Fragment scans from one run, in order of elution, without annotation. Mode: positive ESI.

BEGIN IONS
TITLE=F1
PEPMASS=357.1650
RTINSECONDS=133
84.032 53
84.068 33
86.084 100
102.040 32
115.070 18
129.084 91
130.032 31
148.040 88
183.125 11
198.096 14
213.118 26
226.088 76
227.091 10
227.114 19
228.140 14
261.108 23
339.157 36
342.203 17
END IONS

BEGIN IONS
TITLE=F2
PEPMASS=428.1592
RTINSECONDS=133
84.032 20
86.084 25
101.056 20
104.038 11
110.055 50
155.071 14
166.038 16
183.124 12
217.089 46
252.046 11
266.088 15
269.070 46
296.119 20
302.106 13
314.129 19
363.129 12
380.120 100
397.111 21
END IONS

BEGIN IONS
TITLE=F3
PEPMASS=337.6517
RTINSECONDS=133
84.068 52
86.084 6
110.056 6
116.054 100
120.063 13
129.084 33
136.057 45
155.096 6
181.109 11
182.107 5
183.088 4
183.125 5
233.098 7
244.133 6
261.088 5
281.159 7
299.167 28
300.166 4
END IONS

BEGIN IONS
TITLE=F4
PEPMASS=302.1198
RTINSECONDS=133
84.032 59
84.068 43
86.083 100
98.045 16
116.055 29
120.064 37
129.083 47
130.032 57
136.056 75
147.059 21
169.109 27
197.102 72
198.104 17
215.100 16
227.071 29
233.097 23
244.096 70
261.086 16
END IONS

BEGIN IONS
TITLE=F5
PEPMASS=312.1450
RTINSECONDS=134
83.047 9
84.067 16
86.082 9
110.079 8
112.069 12
120.063 11
122.077 17
139.102 100
140.103 9
141.081 8
167.092 71
183.095 10
195.083 99
196.087 16
200.120 10
213.055 10
272.094 40
284.154 13
END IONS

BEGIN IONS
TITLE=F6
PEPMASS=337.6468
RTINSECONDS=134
84.031 6
84.067 57
86.083 17
110.053 14
116.052 100
117.054 7
119.031 7
120.060 18
129.083 38
136.054 45
155.094 10
181.105 9
217.099 5
244.130 10
261.085 8
266.124 6
281.154 6
299.162 38
END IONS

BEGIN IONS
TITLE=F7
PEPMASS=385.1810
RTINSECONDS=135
86.081 16
110.052 2
116.050 2
127.065 35
155.055 44
156.057 3
169.104 3
171.084 4
183.119 2
215.103 100
216.106 10
240.131 11
268.121 18
272.115 33
273.120 4
328.169 2
339.182 5
385.180 17
END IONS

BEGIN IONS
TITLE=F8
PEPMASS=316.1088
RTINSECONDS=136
84.028 43
84.065 29
86.080 12
102.036 15
104.033 20
112.067 19
120.059 32
129.078 53
130.026 34
147.051 15
183.092 14
188.060 20
200.115 27
213.048 15
227.070 12
229.113 35
240.091 21
272.086 100
END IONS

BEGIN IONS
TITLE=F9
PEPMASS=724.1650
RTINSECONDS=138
120.055 22
157.064 13
167.046 12
171.040 12
185.054 16
189.047 15
207.070 15
217.036 33
331.093 11
428.125 54
429.127 11
437.113 84
438.115 20
508.133 17
601.137 13
619.144 24
722.169 32
724.164 100
END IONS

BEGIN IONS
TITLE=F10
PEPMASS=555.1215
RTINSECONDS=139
120.053 17
130.020 3
136.045 17
147.043 6
183.108 5
211.097 4
227.052 2
244.075 32
245.059 100
246.062 12
283.081 9
311.070 4
343.121 2
408.088 2
553.212 22
END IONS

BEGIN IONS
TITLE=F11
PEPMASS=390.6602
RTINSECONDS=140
84.060 41
86.075 9
129.071 15
130.018 9
147.041 29
169.093 6
181.089 5
183.105 21
197.081 6
197.117 5
200.130 5
211.093 14
227.049 12
244.071 100
245.074 9
310.141 4
341.142 5
341.174 14
END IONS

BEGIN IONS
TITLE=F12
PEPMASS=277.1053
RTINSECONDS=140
84.024 51
84.060 20
86.075 86
98.037 11
101.046 8
115.058 8
129.073 12
130.018 59
136.043 10
147.041 23
169.093 30
183.105 40
197.081 17
211.094 100
212.096 11
227.049 27
244.071 66
245.076 9
END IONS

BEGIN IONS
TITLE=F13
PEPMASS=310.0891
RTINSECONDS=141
84.022 6
84.058 24
86.074 8
104.026 74
116.041 21
120.050 26
129.069 16
130.018 10
130.052 8
147.074 13
151.048 5
217.078 16
226.097 8
244.104 100
245.070 15
251.056 7
279.046 7
286.094 8
END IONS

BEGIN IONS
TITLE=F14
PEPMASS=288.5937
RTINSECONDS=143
83.034 4
86.070 23
93.016 2
95.032 3
110.038 100
111.040 6
116.036 73
117.039 4
138.025 4
161.060 4
178.081 28
179.083 3
183.095 2
206.068 3
223.089 40
224.092 4
251.076 43
252.079 7
END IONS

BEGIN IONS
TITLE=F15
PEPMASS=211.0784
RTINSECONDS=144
86.069 12
87.070 1
98.029 5
114.055 3
127.048 1
138.084 6
139.086 1
153.017 1
154.025 10
155.031 1
155.105 4
183.092 10
184.095 1
194.058 1
195.032 1
211.079 100
END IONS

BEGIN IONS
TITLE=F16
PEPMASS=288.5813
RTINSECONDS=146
83.031 4
86.066 25
93.012 3
95.027 3
110.033 100
111.036 5
116.030 72
117.034 4
138.019 4
161.055 5
178.073 26
179.075 2
206.058 4
211.073 2
223.079 40
224.082 5
251.065 47
252.068 6
END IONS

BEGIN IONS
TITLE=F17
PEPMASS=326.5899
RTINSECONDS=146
84.014 7
86.065 37
115.045 3
128.061 12
130.004 15
147.024 24
169.074 22
185.099 43
186.102 5
191.079 5
197.058 15
211.068 3
213.047 4
213.084 20
227.022 16
244.043 100
245.045 9
310.103 15
END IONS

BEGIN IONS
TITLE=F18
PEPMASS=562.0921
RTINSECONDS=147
104.015 13
130.040 11
141.015 4
157.041 2
175.046 7
185.026 11
203.031 7
229.074 100
230.077 11
316.021 9
360.068 16
361.071 3
562.093 4
END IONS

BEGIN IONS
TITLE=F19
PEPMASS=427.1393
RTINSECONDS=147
86.065 8
128.061 13
139.073 5
155.026 6
167.058 4
169.073 3
185.062 6
185.100 5
195.044 22
211.069 4
213.048 12
213.085 4
215.063 100
216.065 10
272.064 15
310.102 4
314.061 5
409.100 4
END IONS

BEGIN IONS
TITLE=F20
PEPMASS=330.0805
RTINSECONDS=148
86.064 17
102.017 6
118.042 8
120.036 13
128.059 100
129.060 10
130.002 6
143.065 11
148.005 14
171.051 14
185.059 14
195.041 15
213.044 27
217.043 31
245.025 40
246.027 7
268.068 17
330.082 17
END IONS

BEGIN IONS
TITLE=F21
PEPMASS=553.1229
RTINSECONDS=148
86.062 7
167.017 8
183.079 8
184.036 5
195.002 6
211.064 9
212.022 12
229.067 37
230.025 30
239.047 6
244.035 6
245.020 6
309.028 10
325.063 18
326.050 5
343.066 10
440.082 17
553.122 100
END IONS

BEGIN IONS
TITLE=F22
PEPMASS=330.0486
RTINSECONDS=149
84.012 11
86.062 20
102.016 13
116.025 24
120.033 27
128.057 31
143.062 28
148.003 27
169.033 14
171.047 24
185.093 15
194.050 13
217.051 53
227.016 15
245.021 100
246.023 12
268.064 33
316.044 11
END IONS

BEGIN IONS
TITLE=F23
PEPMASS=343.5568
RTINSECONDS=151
86.060 5
112.038 13
120.029 12
127.032 11
142.036 32
155.015 7
156.028 19
157.041 5
169.036 17
183.070 6
186.055 14
197.019 9
214.039 33
216.042 4
217.041 5
229.057 100
230.060 10
311.050 10
END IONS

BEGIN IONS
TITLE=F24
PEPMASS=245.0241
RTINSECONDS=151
91.016 1
98.017 4
103.010 2
120.028 40
121.032 3
125.015 2
137.014 2
148.010 3
152.999 5
154.007 45
155.010 4
172.039 9
200.023 2
217.040 12
218.042 2
245.024 100
END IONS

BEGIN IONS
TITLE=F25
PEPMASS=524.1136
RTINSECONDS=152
86.057 14
116.019 27
169.059 75
170.062 8
185.083 21
197.042 98
198.044 9
213.066 23
215.045 8
310.076 37
311.078 6
312.054 100
313.057 16
381.118 11
409.101 30
410.104 7
425.088 5
524.113 7
END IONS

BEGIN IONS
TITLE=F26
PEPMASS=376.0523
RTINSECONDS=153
86.056 6
110.021 3
116.017 2
120.025 29
121.029 2
183.066 3
185.079 2
217.035 19
229.050 100
230.053 9
244.019 3
245.017 16
376.052 29
END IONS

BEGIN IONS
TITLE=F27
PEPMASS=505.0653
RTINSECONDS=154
86.055 6
136.011 21
229.047 100
230.049 11
249.043 11
277.024 4
END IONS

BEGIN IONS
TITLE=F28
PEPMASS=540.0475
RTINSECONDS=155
86.054 19
125.993 5
141.033 6
155.042 14
183.025 9
183.060 12
195.018 5
200.043 57
201.044 7
211.042 9
215.035 100
216.038 10
228.023 18
308.049 8
316.034 8
409.046 6
418.040 5
537.043 6
END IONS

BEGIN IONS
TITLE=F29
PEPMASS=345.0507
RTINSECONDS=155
86.053 24
110.016 100
111.018 6
116.012 32
137.998 6
165.978 8
178.046 34
183.058 5
206.026 4
211.040 4
217.043 6
223.045 56
224.047 5
229.042 62
230.045 7
234.008 7
251.026 80
252.029 10
END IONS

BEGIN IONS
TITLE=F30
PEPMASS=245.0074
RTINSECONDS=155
98.011 10
103.003 1
120.020 50
121.022 5
126.018 2
130.981 2
152.990 5
153.997 35
155.000 3
172.025 4
197.026 1
217.028 6
218.027 1
245.007 100
END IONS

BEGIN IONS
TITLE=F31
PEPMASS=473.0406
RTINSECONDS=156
120.021 7
217.025 15
218.028 2
229.041 100
230.043 12
245.006 12
376.037 7
473.041 8
END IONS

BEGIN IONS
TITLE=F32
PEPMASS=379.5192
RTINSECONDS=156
84.001 23
102.003 61
118.027 97
120.020 50
141.030 14
143.046 55
171.027 56
183.022 20
199.009 29
217.026 100
218.028 13
226.989 60
229.004 39
245.007 86
268.032 58
326.008 21
344.011 79
345.013 13
END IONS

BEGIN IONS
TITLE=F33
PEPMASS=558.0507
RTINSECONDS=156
125.992 2
171.064 3
199.045 3
263.008 27
264.011 4
296.050 2
360.013 100
361.015 21
362.017 2
END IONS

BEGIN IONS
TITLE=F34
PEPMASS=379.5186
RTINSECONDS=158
84.001 38
102.003 39
118.026 100
120.020 38
141.031 14
143.046 57
169.011 14
171.028 40
183.021 16
199.008 20
217.025 76
226.990 54
229.005 29
244.006 25
245.006 75
268.031 38
326.006 16
344.012 57
END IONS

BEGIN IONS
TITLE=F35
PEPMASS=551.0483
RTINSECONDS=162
116.123 5
120.135 4
133.122 5
136.138 25
155.153 15
183.234 9
213.185 10
215.239 5
217.234 14
230.220 100
231.219 12
235.253 16
245.240 9
252.250 5
263.262 10
337.381 13
365.389 21
399.387 4
END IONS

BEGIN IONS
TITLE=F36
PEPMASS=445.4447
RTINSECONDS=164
120.134 12
127.143 13
136.136 100
137.139 10
155.150 15
183.231 5
217.231 25
229.258 63
230.260 6
235.250 60
236.254 9
245.239 23
263.258 19
286.305 15
383.401 67
384.405 13
399.383 37
400.384 10
END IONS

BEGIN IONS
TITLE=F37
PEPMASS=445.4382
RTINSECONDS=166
119.101 5
120.132 11
127.141 16
136.134 100
137.138 9
155.149 20
217.228 27
229.254 63
230.257 8
235.246 64
236.250 9
245.235 23
263.253 18
286.300 14
383.396 56
384.400 11
399.376 32
400.383 9
END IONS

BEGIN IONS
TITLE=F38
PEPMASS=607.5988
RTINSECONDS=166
116.118 6
120.133 7
133.119 6
136.134 28
155.148 18
183.228 16
213.180 12
213.253 15
217.228 14
229.254 5
230.214 100
231.215 9
233.229 6
245.234 10
337.369 8
365.379 12
376.387 8
594.584 5
END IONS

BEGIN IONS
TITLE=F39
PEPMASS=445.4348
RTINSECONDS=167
116.117 8
119.101 8
120.130 8
127.140 10
136.133 100
137.135 10
155.148 15
217.227 21
229.253 66
230.255 10
235.244 59
236.247 9
245.232 21
263.252 18
286.299 19
383.392 70
384.396 12
399.372 36
END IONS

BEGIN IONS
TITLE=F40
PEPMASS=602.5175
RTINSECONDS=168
116.119 62
120.130 38
160.118 10
167.152 33
217.224 100
218.228 12
245.231 57
263.250 14
329.323 10
340.276 73
341.278 15
360.342 99
361.347 25
459.398 54
460.399 14
487.407 38
488.408 10
602.516 10
END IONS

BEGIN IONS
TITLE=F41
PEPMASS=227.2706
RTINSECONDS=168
98.136 3
113.081 4
114.138 14
115.102 2
135.150 1
141.162 2
164.183 1
166.118 1
179.182 1
181.177 2
182.175 1
182.230 7
183.169 2
198.248 1
200.251 1
208.184 1
225.248 1
227.270 100
END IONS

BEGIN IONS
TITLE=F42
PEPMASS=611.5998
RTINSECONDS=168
101.111 6
120.129 8
169.203 15
174.138 40
175.142 5
197.209 15
217.223 6
229.250 8
245.214 100
246.219 13
259.262 16
287.269 43
288.272 8
296.319 13
342.322 7
395.429 10
425.440 5
583.564 12
END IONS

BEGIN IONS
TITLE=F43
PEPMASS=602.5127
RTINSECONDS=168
116.118 47
120.129 29
167.149 29
217.223 97
218.226 10
230.208 10
245.230 55
246.236 11
263.248 20
340.272 78
341.277 13
360.341 100
361.343 18
459.394 52
460.400 16
487.403 34
488.403 10
602.515 13
END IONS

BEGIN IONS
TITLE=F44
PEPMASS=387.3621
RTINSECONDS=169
114.139 6
120.130 8
128.116 5
130.117 24
156.144 7
183.167 48
184.152 56
185.153 5
188.149 6
215.226 5
229.192 100
230.196 8
244.231 5
314.320 4
342.325 6
370.330 5
385.335 5
387.367 10
END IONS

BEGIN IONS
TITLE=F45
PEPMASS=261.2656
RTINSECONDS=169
91.090 4
103.094 6
105.112 5
113.079 2
114.090 3
114.137 6
120.129 100
121.130 11
132.133 5
170.174 4
188.218 18
216.224 7
217.230 3
233.258 20
234.266 2
261.266 81
END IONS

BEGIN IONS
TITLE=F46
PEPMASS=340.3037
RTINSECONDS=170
107.092 10
116.116 32
168.120 20
168.148 4
177.161 4
185.181 9
195.170 7
197.188 5
206.213 4
212.205 41
213.207 6
219.189 6
233.213 6
234.218 100
235.222 10
280.295 4
325.336 5
340.304 91
END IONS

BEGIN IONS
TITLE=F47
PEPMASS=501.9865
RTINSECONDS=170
120.128 16
127.136 16
136.129 52
155.142 25
185.238 53
186.240 7
213.244 42
217.220 27
229.246 100
230.249 15
245.224 17
261.226 7
286.291 20
376.374 10
383.381 61
384.382 11
399.361 22
408.354 8
END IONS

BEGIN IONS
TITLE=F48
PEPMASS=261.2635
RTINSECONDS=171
103.094 5
107.091 5
113.080 10
114.138 10
120.106 4
120.129 88
121.132 14
121.159 3
131.102 5
131.118 4
188.218 24
189.222 7
206.171 3
216.226 7
233.227 4
233.258 39
234.268 6
261.263 100
END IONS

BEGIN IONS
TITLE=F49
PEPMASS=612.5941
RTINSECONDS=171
120.126 31
171.215 30
174.134 100
183.220 22
199.221 48
200.146 20
217.219 29
227.191 28
229.243 41
230.202 66
245.216 44
259.257 38
287.263 73
298.332 19
328.260 18
342.315 24
344.316 76
583.551 25
END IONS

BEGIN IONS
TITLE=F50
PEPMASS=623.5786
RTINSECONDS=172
120.126 4
167.145 3
212.184 19
217.216 3
229.242 100
230.200 4
230.246 10
245.222 3
281.257 19
309.262 9
395.343 15
396.345 4
440.419 11
441.423 4
447.394 3
492.435 4
606.546 21
607.548 8
END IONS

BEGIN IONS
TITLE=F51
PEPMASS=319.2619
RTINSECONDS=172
118.085 8
128.156 3
132.104 14
133.094 2
135.141 3
160.109 6
178.129 100
179.107 2
179.132 5
187.128 9
188.128 3
205.149 19
206.133 29
207.136 5
255.225 6
273.238 76
274.241 16
319.263 36
END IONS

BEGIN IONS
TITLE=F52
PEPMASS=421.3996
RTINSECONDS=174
124.158 2
151.178 62
152.182 5
169.195 2
179.183 13
207.189 100
208.192 10
215.218 78
216.220 7
END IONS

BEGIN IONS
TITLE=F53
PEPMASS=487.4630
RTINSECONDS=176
105.106 10
116.110 13
120.123 18
130.111 9
132.127 47
160.134 6
188.210 61
189.213 8
215.214 100
216.219 11
229.216 18
245.251 24
272.252 11
273.256 58
274.260 10
374.342 56
375.341 9
487.462 69
END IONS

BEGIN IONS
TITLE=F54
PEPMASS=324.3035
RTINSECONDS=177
121.116 3
122.126 2
137.117 16
138.125 3
149.120 2
150.130 8
151.137 6
151.175 13
152.180 2
165.158 2
167.177 3
178.136 5
179.179 39
180.182 4
207.184 34
208.188 3
295.254 2
324.304 100
END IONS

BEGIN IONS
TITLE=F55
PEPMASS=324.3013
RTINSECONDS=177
121.116 4
123.131 2
137.116 15
138.124 2
149.122 1
150.129 5
151.134 5
151.174 15
152.145 1
164.149 1
167.173 2
178.134 7
179.178 32
180.181 3
194.196 2
207.182 32
208.187 3
324.301 100
END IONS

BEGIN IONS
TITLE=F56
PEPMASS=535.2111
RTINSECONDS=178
144.131 7
168.028 9
182.014 6
184.012 21
188.136 43
192.039 7
202.029 28
279.080 9
294.054 9
301.092 9
302.081 8
303.088 100
304.091 19
320.097 13
348.083 11
349.092 33
350.092 7
535.210 81
END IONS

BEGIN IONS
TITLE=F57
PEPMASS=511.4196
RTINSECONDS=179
130.106 26
131.110 3
158.110 2
227.191 53
228.194 7
229.229 18
230.232 2
255.195 100
256.198 16
283.199 45
284.201 7
380.284 8
END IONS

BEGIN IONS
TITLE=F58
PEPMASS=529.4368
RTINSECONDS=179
130.106 48
131.110 4
158.111 3
209.176 2
227.191 77
228.195 12
229.229 25
230.233 3
255.195 100
256.198 17
283.199 68
284.202 10
380.283 15
381.286 5
END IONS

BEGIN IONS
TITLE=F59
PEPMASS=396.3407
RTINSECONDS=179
86.123 5
140.116 11
154.172 32
185.168 10
194.181 26
195.153 7
212.186 43
223.216 100
224.220 10
229.229 28
251.219 13
269.234 19
279.225 47
280.228 10
325.308 9
350.319 10
353.311 15
396.342 26
END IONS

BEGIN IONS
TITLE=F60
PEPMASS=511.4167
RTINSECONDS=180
130.105 26
158.111 2
227.189 52
228.193 7
229.228 19
245.191 3
255.193 100
256.198 15
283.197 44
284.199 7
380.281 8
381.285 2
END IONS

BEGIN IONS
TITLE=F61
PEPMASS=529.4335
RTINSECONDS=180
116.108 3
130.105 43
131.108 3
134.138 4
144.127 2
158.108 3
183.204 3
209.172 2
227.189 81
228.193 10
229.227 27
255.193 100
256.196 14
257.202 2
283.196 48
284.199 11
380.281 13
381.285 3
END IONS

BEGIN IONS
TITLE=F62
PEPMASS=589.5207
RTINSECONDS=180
86.123 5
133.082 4
134.066 6
151.097 30
152.081 9
163.101 14
184.133 18
219.181 24
229.227 23
236.214 41
237.200 8
245.192 6
264.218 27
319.245 5
326.311 100
327.313 17
347.249 6
361.303 4
END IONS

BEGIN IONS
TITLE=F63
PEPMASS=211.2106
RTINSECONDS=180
86.085 2
86.122 14
98.090 10
98.128 2
99.085 2
108.102 2
109.109 2
110.095 2
120.117 2
121.111 2
135.124 2
138.172 7
154.084 2
154.120 8
155.205 2
183.207 7
191.210 2
211.210 100
END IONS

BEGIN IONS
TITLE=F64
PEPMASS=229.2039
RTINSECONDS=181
94.044 3
94.057 6
106.065 3
108.076 56
109.080 5
111.124 3
121.113 2
123.153 2
126.115 2
147.989 3
148.121 53
149.127 5
156.133 3
167.116 3
181.154 21
196.164 4
211.190 8
229.204 100
END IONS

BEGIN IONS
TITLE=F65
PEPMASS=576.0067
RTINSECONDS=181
86.122 15
98.126 33
118.121 13
120.116 27
167.170 10
195.174 13
197.225 49
199.168 26
217.201 22
225.229 32
227.173 40
229.189 13
229.227 11
245.200 17
342.289 27
344.288 100
345.293 19
455.405 25
END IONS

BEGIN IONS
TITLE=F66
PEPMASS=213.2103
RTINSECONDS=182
84.108 2
86.121 1
87.123 2
93.096 1
99.085 2
114.137 3
115.087 3
123.125 2
140.089 1
144.039 2
155.134 2
184.215 2
188.116 2
196.137 2
207.150 2
213.211 100
END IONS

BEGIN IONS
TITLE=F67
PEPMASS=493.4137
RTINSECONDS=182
124.111 5
138.095 5
154.168 7
194.176 100
195.179 16
215.204 8
223.211 55
224.216 6
251.215 8
269.231 10
279.218 66
280.222 11
348.297 19
349.302 3
376.300 25
377.303 4
447.395 12
493.415 16
END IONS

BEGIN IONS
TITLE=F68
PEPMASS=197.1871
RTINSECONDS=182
98.090 13
110.128 2
121.109 3
122.118 2
123.109 3
123.129 8
140.130 4
149.021 2
149.152 5
150.155 5
152.085 3
152.153 2
153.111 4
154.134 3
155.127 3
169.182 12
178.183 5
197.186 100
END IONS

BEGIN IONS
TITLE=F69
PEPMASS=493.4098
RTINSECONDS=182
124.112 4
138.095 5
194.174 84
195.177 10
215.202 13
223.210 57
224.213 8
251.212 12
269.230 19
279.216 100
280.220 16
348.293 25
349.299 5
376.297 31
377.301 8
447.392 16
448.394 5
493.411 24
END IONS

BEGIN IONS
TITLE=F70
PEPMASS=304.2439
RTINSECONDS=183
105.099 7
117.106 5
129.107 4
144.119 4
156.126 5
171.118 13
174.141 4
186.143 4
188.200 24
193.163 4
230.148 100
231.153 10
234.219 25
258.224 8
260.248 4
286.227 40
287.233 11
304.244 40
END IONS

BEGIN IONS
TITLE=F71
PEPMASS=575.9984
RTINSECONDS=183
86.120 11
98.123 25
116.103 18
118.120 18
120.115 39
197.223 28
199.164 22
217.198 17
225.225 17
227.169 39
229.220 32
245.189 13
247.216 22
342.281 28
344.282 100
345.286 14
390.352 14
455.398 22
END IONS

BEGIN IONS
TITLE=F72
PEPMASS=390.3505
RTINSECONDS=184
86.121 4
105.100 4
117.091 5
120.114 22
130.100 8
132.118 39
133.122 5
144.123 4
159.147 3
188.197 95
189.201 10
231.215 5
245.234 27
273.237 38
274.241 6
277.234 100
278.236 11
390.350 72
END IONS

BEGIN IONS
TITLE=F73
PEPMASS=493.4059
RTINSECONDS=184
110.102 5
124.112 9
154.166 6
194.172 100
195.176 13
215.200 12
223.208 50
229.222 11
251.208 9
269.228 13
279.214 71
280.218 9
348.294 17
349.297 8
376.293 24
377.293 6
447.386 11
493.410 20
END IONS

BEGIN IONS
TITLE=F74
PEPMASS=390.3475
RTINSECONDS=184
86.119 4
120.113 16
129.104 4
130.096 4
132.117 34
133.121 5
144.120 5
188.196 76
189.199 15
231.213 4
245.231 18
246.239 4
255.223 5
273.235 30
274.240 6
277.232 100
278.235 13
390.347 67
END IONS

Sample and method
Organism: Escherichia coli
Mass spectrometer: maXis 4G
Medium: tryptic soy broth
Extract: solid-phase extraction, methanol eluate
Material: culture supernatant
Data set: AMG Bloom Attack
MassIVE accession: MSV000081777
